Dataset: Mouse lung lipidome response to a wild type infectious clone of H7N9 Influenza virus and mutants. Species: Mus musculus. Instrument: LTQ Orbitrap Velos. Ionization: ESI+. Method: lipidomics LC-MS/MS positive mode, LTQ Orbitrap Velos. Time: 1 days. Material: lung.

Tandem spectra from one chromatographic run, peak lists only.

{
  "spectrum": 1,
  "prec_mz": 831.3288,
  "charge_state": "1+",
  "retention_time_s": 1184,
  "mz_array": [680.5021, 650.4396, 562.6187, 526.1722, 525.1581, 469.0992, 311.3548, 294.2337, 283.1414, 207.9966, 195.0350, 184.0722, 116.9675, 110.8741],
  "intensity_array": [49, 37, 46, 47, 85, 63, 44, 40, 38, 46, 999, 338, 329, 36]
}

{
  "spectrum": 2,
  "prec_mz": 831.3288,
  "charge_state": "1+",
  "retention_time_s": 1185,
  "mz_array": [813.5083, 812.5371, 771.4827, 743.5232, 689.3093, 659.3582, 646.6555, 645.7217, 644.7684, 283.2066, 194.9263],
  "intensity_array": [119, 113, 45, 22, 23, 68, 117, 94, 32, 22, 999]
}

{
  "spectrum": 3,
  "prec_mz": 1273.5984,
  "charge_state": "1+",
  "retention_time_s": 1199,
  "mz_array": [637.3290, 581.2526, 525.2383, 469.1842],
  "intensity_array": [999, 399, 122, 28]
}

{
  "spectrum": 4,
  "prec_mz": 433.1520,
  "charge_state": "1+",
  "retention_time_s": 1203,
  "mz_array": [415.2527, 377.7002, 377.0390, 335.1560, 322.8656, 320.9576, 279.0330, 271.1533, 244.9216, 222.9604, 215.0890],
  "intensity_array": [56, 38, 719, 999, 82, 304, 256, 140, 57, 51, 74]
}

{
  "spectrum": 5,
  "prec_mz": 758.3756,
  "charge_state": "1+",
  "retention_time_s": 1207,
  "mz_array": [359.0275, 355.0664, 344.9755, 341.0173, 299.0604, 285.0082, 283.2617, 281.0499, 239.0940, 225.0414, 221.0832, 184.0724, 167.0554, 149.0442, 124.9993],
  "intensity_array": [122, 21, 59, 69, 146, 54, 97, 131, 32, 83, 87, 999, 34, 186, 56]
}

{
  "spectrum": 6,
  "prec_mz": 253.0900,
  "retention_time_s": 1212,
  "mz_array": [236.1120, 235.1324, 217.2520, 210.9406, 207.9055, 207.2635, 197.1446, 194.9738, 193.0519, 191.1295, 189.2400, 179.2314, 177.0796, 175.1328, 169.1174, 155.0388, 152.8558, 151.1292, 142.9600, 141.0760, 137.1817, 123.1015, 115.1570, 111.1457],
  "intensity_array": [51, 999, 207, 586, 20, 93, 93, 420, 114, 28, 25, 27, 53, 45, 29, 27, 26, 30, 30, 57, 35, 22, 24, 53]
}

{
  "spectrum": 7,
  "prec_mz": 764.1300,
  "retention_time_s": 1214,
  "mz_array": [643.3865, 604.4649, 541.7068, 260.2577, 254.7924, 249.3098, 241.0358, 220.0121, 207.0235, 206.8383, 185.0762, 184.0724, 172.7983, 146.9840, 119.1389],
  "intensity_array": [49, 41, 44, 43, 47, 47, 43, 41, 44, 44, 112, 999, 39, 38, 39]
}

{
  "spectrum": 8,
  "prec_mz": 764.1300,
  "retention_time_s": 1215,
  "mz_array": [747.3712, 746.5447, 745.6798, 734.6001, 732.6296, 731.4526, 719.5735, 718.7375, 706.6293, 705.5072, 704.4965, 703.6161, 702.4847, 701.5648, 690.1783, 677.4827, 676.5189, 675.5099, 665.5549, 663.4585, 646.1315, 634.5101, 623.6216, 619.5813, 606.4047, 579.6240, 578.6390, 546.5226, 507.6119, 506.0847, 501.3015, 493.2658, 479.5637, 459.2520, 437.3128, 184.1117],
  "intensity_array": [133, 601, 471, 73, 159, 88, 166, 230, 131, 165, 309, 143, 180, 93, 113, 158, 81, 83, 132, 85, 74, 82, 146, 72, 80, 999, 727, 87, 115, 180, 119, 92, 81, 74, 81, 617]
}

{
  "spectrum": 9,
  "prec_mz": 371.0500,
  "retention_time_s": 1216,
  "mz_array": [355.1309, 353.1689, 352.3930, 330.1227, 329.0099, 326.3792, 325.3148, 315.2467, 313.1619, 311.1204, 309.3218, 307.2506, 295.0546, 286.9791, 283.1404, 259.1886, 241.1671, 194.9920, 147.0672, 128.9841, 106.1108],
  "intensity_array": [999, 270, 49, 21, 917, 25, 56, 30, 33, 76, 63, 23, 93, 21, 42, 439, 125, 179, 103, 134, 46]
}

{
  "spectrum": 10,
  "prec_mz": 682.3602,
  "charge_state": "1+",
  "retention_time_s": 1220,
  "mz_array": [637.3030, 581.2406, 525.1766, 393.0844],
  "intensity_array": [425, 999, 172, 46]
}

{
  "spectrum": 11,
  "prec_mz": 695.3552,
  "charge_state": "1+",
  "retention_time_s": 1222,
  "mz_array": [686.6156, 678.4631, 677.4713, 676.5963, 659.4347, 650.8447, 649.7787, 639.3338, 637.3498, 635.3475, 633.2019, 632.3916, 631.5024, 623.5916, 622.3632, 621.3806, 619.6909, 614.4926, 609.5215, 597.4774, 596.5172, 594.3362, 573.8962, 571.6004, 563.5497, 554.2994, 552.4612, 531.1122, 513.4161, 510.4022, 466.3466, 433.4123, 424.8864, 392.9339, 299.8951, 184.1532],
  "intensity_array": [213, 244, 999, 171, 122, 167, 152, 143, 248, 193, 126, 144, 162, 120, 243, 238, 275, 151, 89, 121, 99, 136, 94, 100, 76, 123, 120, 106, 79, 427, 111, 104, 80, 140, 164, 77]
}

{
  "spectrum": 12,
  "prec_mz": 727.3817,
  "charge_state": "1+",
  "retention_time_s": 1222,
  "mz_array": [699.5886, 669.3279, 633.0407, 613.2654, 557.2040, 505.5037, 375.6601, 369.1811, 321.6827, 313.1171, 283.1089, 276.0140, 265.1655, 246.3113, 233.8752, 184.0728, 181.0239, 175.8548],
  "intensity_array": [46, 177, 49, 633, 377, 49, 51, 999, 52, 264, 63, 48, 60, 48, 45, 166, 135, 48]
}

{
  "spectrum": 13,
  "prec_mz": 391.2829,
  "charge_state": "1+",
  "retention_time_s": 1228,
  "mz_array": [373.3214, 346.2227, 333.3403, 279.1171, 261.0046, 251.0436, 195.1520, 166.9852, 148.9826, 113.0704],
  "intensity_array": [112, 23, 23, 999, 259, 52, 68, 202, 932, 349]
}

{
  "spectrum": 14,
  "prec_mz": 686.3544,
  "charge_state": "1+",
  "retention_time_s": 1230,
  "mz_array": [487.2791, 431.0880, 361.0247, 360.0288, 359.0273, 357.0663, 356.0706, 355.0695, 343.0157, 342.0191, 341.0164, 299.0599, 285.0078, 239.0935, 225.0427, 221.0841, 184.0726, 149.0447, 146.9817],
  "intensity_array": [59, 45, 115, 61, 103, 63, 30, 56, 56, 28, 47, 28, 31, 24, 43, 50, 999, 74, 39]
}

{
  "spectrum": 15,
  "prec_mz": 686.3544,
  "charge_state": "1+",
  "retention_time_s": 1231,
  "mz_array": [670.2814, 669.4008, 668.4595, 654.6251, 651.3881, 650.3160, 641.5782, 636.5818, 628.4474, 623.5432, 622.8386, 621.3572, 609.9288, 605.3619, 602.6280, 588.5297, 587.5004, 547.4464, 546.5179, 545.5753, 544.7127, 501.4864, 447.2705, 432.1642, 431.2128, 430.1698, 429.2124, 357.1408, 356.1914, 355.1663, 343.0372, 342.1178, 341.1557, 207.0074, 184.0254],
  "intensity_array": [35, 999, 236, 21, 22, 25, 48, 21, 35, 53, 26, 20, 25, 29, 24, 68, 25, 20, 209, 52, 23, 37, 31, 71, 750, 298, 344, 123, 51, 85, 99, 27, 72, 27, 249]
}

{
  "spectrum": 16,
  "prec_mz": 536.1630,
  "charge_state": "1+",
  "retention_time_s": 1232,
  "mz_array": [503.1053, 415.0351, 359.0273, 344.9751, 341.0167, 326.9648, 299.0606, 281.0500, 239.0938, 225.0420, 223.0627, 221.0835, 184.0724, 173.0806, 167.0547, 149.0443, 147.0651, 104.1066],
  "intensity_array": [24, 443, 150, 225, 97, 46, 999, 712, 49, 28, 92, 122, 145, 21, 136, 542, 34, 74]
}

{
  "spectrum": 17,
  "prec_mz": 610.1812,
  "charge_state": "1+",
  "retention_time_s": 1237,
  "mz_array": [425.3255, 418.9942, 415.0355, 400.9830, 355.0686, 344.9753, 299.0605, 285.0085, 281.0503, 266.9977, 239.0942, 225.0420, 221.0834, 185.0762, 184.0725, 167.0547, 149.0443],
  "intensity_array": [27, 69, 85, 132, 999, 50, 192, 300, 151, 38, 130, 21, 287, 45, 294, 37, 170]
}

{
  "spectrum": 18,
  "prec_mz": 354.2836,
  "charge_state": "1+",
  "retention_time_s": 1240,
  "mz_array": [337.2707, 336.4169, 319.3909, 318.3189, 309.3279, 267.1231, 175.0665, 103.0782],
  "intensity_array": [421, 136, 21, 20, 52, 35, 687, 999]
}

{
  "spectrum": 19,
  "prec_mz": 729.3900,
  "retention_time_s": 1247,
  "mz_array": [711.3979, 701.4270, 685.5760, 673.7278, 672.3851, 671.3843, 670.4635, 669.4694, 666.4303, 653.4474, 631.6058, 608.5934, 597.5640, 588.4210, 544.3470, 369.2230],
  "intensity_array": [248, 20, 65, 20, 39, 999, 277, 89, 22, 28, 164, 20, 32, 24, 48, 22]
}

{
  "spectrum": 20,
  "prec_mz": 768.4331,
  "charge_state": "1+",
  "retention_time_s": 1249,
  "mz_array": [669.3279, 613.2659, 557.2039, 501.1426, 383.1919, 369.1810, 313.1187, 283.1082, 245.0919, 227.0455, 189.0303, 184.0726, 181.0252, 100.1118],
  "intensity_array": [192, 494, 296, 36, 20, 595, 210, 75, 39, 20, 26, 92, 146, 999]
}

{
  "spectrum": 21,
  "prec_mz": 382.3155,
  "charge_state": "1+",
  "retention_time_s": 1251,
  "mz_array": [365.3257, 364.3062, 347.3795, 337.3367, 324.2538, 322.3326, 319.2021, 290.3229, 252.1420, 175.0499, 103.0634, 95.1160],
  "intensity_array": [116, 400, 56, 333, 40, 67, 35, 31, 21, 504, 999, 20]
}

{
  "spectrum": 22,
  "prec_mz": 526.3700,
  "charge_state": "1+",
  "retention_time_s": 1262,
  "mz_array": [526.3750, 508.3637, 186.0768, 185.0761, 184.0724, 105.1100, 104.1067],
  "intensity_array": [218, 111, 259, 361, 999, 150, 499]
}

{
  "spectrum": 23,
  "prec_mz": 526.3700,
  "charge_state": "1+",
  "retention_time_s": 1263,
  "mz_array": [509.3736, 508.4134, 507.4399, 506.4428, 186.0305, 185.0253, 184.0479],
  "intensity_array": [32, 999, 194, 41, 44, 70, 188]
}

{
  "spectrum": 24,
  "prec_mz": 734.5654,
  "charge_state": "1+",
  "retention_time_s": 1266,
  "mz_array": [717.4739, 716.5450, 689.4689, 636.5322, 549.5479, 478.3896, 184.9655, 183.9668],
  "intensity_array": [22, 105, 24, 22, 112, 29, 23, 999]
}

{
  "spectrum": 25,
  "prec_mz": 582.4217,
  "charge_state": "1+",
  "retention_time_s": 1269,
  "mz_array": [574.0052, 573.3798, 565.4620, 564.4595, 552.3034, 546.4924, 537.5474, 535.7947, 527.2906, 526.2300, 525.2493, 524.4137, 523.3444, 522.2377, 519.4915, 501.4134, 491.4761, 470.2672, 441.3881, 440.4730, 439.3824, 433.2247, 397.2872, 371.1983, 284.0707, 283.2316],
  "intensity_array": [21, 24, 310, 333, 26, 33, 169, 28, 122, 972, 157, 999, 54, 33, 187, 45, 23, 22, 142, 22, 67, 31, 34, 42, 32, 53]
}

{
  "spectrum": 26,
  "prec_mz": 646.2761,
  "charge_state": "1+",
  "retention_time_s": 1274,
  "mz_array": [646.2750, 628.2619, 602.4318, 544.3347, 525.1696, 507.1527, 506.3580, 505.3884, 485.2612, 469.2650, 447.2842, 346.0108, 341.3041, 305.9791, 289.9851, 288.9765, 284.9213, 260.0657, 242.9119, 226.0132, 208.0024, 206.0540, 185.0973, 184.0724, 166.9399, 146.9811, 140.0670, 124.0731, 104.1067, 102.0909],
  "intensity_array": [762, 55, 92, 39, 23, 31, 601, 27, 393, 31, 35, 123, 52, 756, 67, 400, 45, 45, 53, 999, 23, 97, 432, 503, 66, 84, 34, 44, 939, 87]
}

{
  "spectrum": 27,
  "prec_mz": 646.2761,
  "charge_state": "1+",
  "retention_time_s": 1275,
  "mz_array": [638.5035, 637.3556, 629.4780, 628.3809, 627.4516, 611.5101, 610.4493, 602.5106, 601.3982, 588.4670, 587.3007, 586.3030, 585.2164, 583.4882, 569.1851, 548.4369, 547.4811, 544.5262, 543.9079, 528.4689, 526.4547, 525.0130, 507.3785, 506.4087, 505.3976, 487.4624, 460.3281, 346.0915, 344.0420, 306.9469, 305.8930, 288.9901, 287.1045, 227.0155, 225.9589, 183.9730],
  "intensity_array": [36, 103, 206, 844, 85, 64, 88, 999, 71, 61, 68, 72, 79, 70, 38, 39, 55, 63, 78, 43, 36, 69, 94, 750, 393, 36, 39, 37, 48, 30, 190, 75, 28, 38, 730, 137]
}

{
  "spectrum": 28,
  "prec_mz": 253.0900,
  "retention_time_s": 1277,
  "mz_array": [236.2906, 235.1700, 225.2201, 210.9912, 207.2206, 197.1291, 195.8734, 195.0524, 194.1850, 193.1696, 177.1681, 169.0160, 165.1950, 153.1334, 151.1387, 141.1438, 139.1834, 135.0634, 129.1430, 119.1397, 111.1271, 59.0769],
  "intensity_array": [63, 999, 64, 769, 190, 190, 25, 462, 51, 191, 126, 111, 79, 35, 92, 50, 31, 21, 26, 38, 87, 305]
}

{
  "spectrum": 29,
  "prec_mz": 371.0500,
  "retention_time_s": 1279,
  "mz_array": [355.0493, 353.1319, 352.2972, 328.9968, 326.3642, 325.3587, 312.9796, 311.1633, 309.3170, 294.9861, 287.1453, 283.1121, 268.9905, 268.2051, 259.1498, 252.9365, 241.1437, 195.0034, 147.0495, 128.9891, 106.1234],
  "intensity_array": [999, 293, 43, 926, 27, 40, 27, 101, 30, 109, 39, 47, 25, 47, 327, 27, 100, 200, 87, 99, 22]
}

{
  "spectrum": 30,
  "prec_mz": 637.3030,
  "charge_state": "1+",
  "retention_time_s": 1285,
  "mz_array": [637.3026, 581.2408, 525.1782, 469.1162, 393.0852, 337.0228, 184.0726],
  "intensity_array": [106, 999, 415, 50, 162, 75, 71]
}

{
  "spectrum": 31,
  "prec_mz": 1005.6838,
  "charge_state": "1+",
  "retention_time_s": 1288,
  "mz_array": [988.3132, 987.6041, 970.6089, 969.6448, 958.1980, 947.6051, 946.5248, 919.5648, 918.5138, 917.7592, 915.6302, 902.4966, 895.7928, 869.5344, 848.3815, 838.5481, 832.3491, 818.6422, 807.7378, 800.5383, 786.6027, 785.5663, 761.3838, 665.3405, 578.3610, 557.6492, 546.3498, 524.4418, 520.4027, 506.4520, 481.3659, 441.4754, 434.0906, 412.3470, 397.8679, 311.1235],
  "intensity_array": [469, 999, 499, 735, 263, 316, 333, 325, 286, 273, 272, 405, 253, 288, 395, 297, 218, 248, 233, 213, 254, 369, 272, 225, 240, 194, 702, 446, 270, 349, 227, 284, 259, 358, 306, 368]
}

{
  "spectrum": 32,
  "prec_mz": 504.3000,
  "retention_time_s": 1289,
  "mz_array": [487.3179, 486.3790, 462.1459, 461.3288, 459.3399, 443.3296],
  "intensity_array": [182, 196, 21, 882, 29, 999]
}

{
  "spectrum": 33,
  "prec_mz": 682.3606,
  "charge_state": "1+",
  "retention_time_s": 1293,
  "mz_array": [665.4326, 664.4299, 650.5320, 647.6001, 637.3841, 624.4678, 622.7570, 619.6045, 606.2275, 601.5594, 581.3726, 546.3758, 526.4711, 497.4250, 400.4366, 184.1180],
  "intensity_array": [20, 147, 36, 20, 999, 31, 24, 33, 103, 56, 24, 299, 24, 125, 21, 34]
}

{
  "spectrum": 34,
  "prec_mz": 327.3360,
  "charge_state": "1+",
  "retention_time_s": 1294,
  "mz_array": [233.0338, 227.1650, 174.9913, 137.1311, 109.1009, 98.9839, 95.0856],
  "intensity_array": [66, 20, 203, 25, 28, 999, 32]
}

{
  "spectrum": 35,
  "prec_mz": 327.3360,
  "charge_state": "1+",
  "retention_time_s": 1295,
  "mz_array": [310.2142, 309.2463, 299.1913, 295.2846, 292.1682, 291.2195, 285.1916, 284.2168, 282.3017, 281.3295, 271.2931, 269.1595, 268.1480, 267.2447, 253.2754, 251.7914, 250.9602, 249.1930, 239.1601, 215.0815, 210.9234, 174.9498, 137.1401, 133.0886],
  "intensity_array": [51, 226, 24, 35, 25, 38, 52, 20, 51, 36, 22, 33, 25, 92, 106, 71, 999, 23, 25, 21, 28, 109, 28, 36]
}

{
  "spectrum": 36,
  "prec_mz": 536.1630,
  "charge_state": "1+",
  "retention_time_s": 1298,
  "mz_array": [415.0349, 359.0272, 355.0678, 344.9749, 341.0166, 326.9638, 299.0605, 281.0500, 239.0943, 225.0416, 223.0624, 221.0833, 184.0724, 167.0546, 149.0442, 147.0648, 104.1067],
  "intensity_array": [379, 144, 30, 274, 89, 64, 999, 743, 62, 45, 90, 103, 101, 140, 570, 34, 61]
}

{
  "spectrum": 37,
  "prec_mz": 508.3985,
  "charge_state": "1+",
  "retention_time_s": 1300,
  "mz_array": [490.3376, 463.3107, 449.3323, 448.2904, 445.3006, 367.3283, 307.1260, 305.1978],
  "intensity_array": [81, 299, 28, 49, 999, 154, 207, 24]
}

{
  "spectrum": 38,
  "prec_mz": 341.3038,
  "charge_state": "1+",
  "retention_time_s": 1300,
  "mz_array": [341.3038, 283.2623],
  "intensity_array": [109, 999]
}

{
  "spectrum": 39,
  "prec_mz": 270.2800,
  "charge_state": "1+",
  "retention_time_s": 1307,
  "mz_array": [261.1732, 253.1238, 252.1600, 235.1765, 234.2499, 228.1920, 217.1589, 211.2258, 210.0858, 208.0210, 207.0740, 158.1483, 104.1197],
  "intensity_array": [57, 455, 999, 56, 175, 62, 21, 22, 60, 27, 40, 122, 29]
}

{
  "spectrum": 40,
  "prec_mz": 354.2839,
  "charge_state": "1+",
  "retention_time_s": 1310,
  "mz_array": [337.2601, 336.3792, 335.7056, 313.2031, 309.3822, 295.2333, 266.8690, 175.0903, 103.0520],
  "intensity_array": [378, 129, 23, 81, 36, 96, 26, 719, 999]
}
